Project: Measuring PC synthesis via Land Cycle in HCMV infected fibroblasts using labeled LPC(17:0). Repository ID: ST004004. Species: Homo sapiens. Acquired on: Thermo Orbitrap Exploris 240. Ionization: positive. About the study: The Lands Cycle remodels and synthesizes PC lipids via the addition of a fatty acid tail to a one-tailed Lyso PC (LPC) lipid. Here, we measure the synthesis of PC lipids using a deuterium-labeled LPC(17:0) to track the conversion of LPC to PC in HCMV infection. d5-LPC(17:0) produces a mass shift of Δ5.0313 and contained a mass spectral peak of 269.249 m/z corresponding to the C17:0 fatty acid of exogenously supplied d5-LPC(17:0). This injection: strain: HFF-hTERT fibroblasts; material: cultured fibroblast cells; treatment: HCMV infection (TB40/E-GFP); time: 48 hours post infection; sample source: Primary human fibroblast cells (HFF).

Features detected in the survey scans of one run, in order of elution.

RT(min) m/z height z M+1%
13.02 936.8947 2.1e5 1 58
13.02 1346.1494 1.1e5 1 105
13.02 798.7122 8.3e4 1 81
13.02 901.7623 8.0e4 1 42
13.02 1027.9461 7.7e4 - -
13.02 1429.2399 7.4e4 1 98
13.02 1026.9419 7.1e4 - -
13.05 962.8229 7.2e4 - -
13.07 794.7753 1.4e5 1 51
13.07 715.6365 1.2e5 1 58
13.08 710.6815 1.1e5 1 61
13.10 927.7776 6.3e4 - -
13.11 911.8036 6.0e5 1 60
13.11 948.8951 2.2e5 1 73
13.11 928.7814 6.2e4 - -
13.12 753.6521 5.7e5 1 60
13.12 976.9266 4.1e5 1 70
13.12 982.8792 2.6e5 1 68
13.12 818.7750 1.8e5 1 61
13.12 790.7438 1.3e5 1 50
13.12 775.7081 1.2e5 1 59
13.12 769.6264 8.5e4 1 51
13.12 1066.9742 8.0e4 1 84
13.13 1018.2874 6.7e4 2 108
13.16 1016.9576 6.4e5 1 78
13.16 974.9099 1.2e5 - -
13.17 937.8197 2.2e5 1 67
13.20 922.9158 1.7e5 1 61
13.20 1002.9422 1.5e5 1 69
13.20 894.8494 9.5e4 1 54
13.20 970.8795 9.0e4 1 57
13.20 843.7777 7.2e4 - -
13.20 975.9141 6.3e4 - -
13.21 838.8224 8.7e4 1 67
13.23 774.7125 3.1e5 1 59
13.23 858.8064 2.7e5 1 69
13.23 779.6678 1.7e5 1 58
13.23 769.7394 5.5e4 - -
13.24 844.7879 6.7e4 - -
13.25 958.8793 5.0e5 1 70
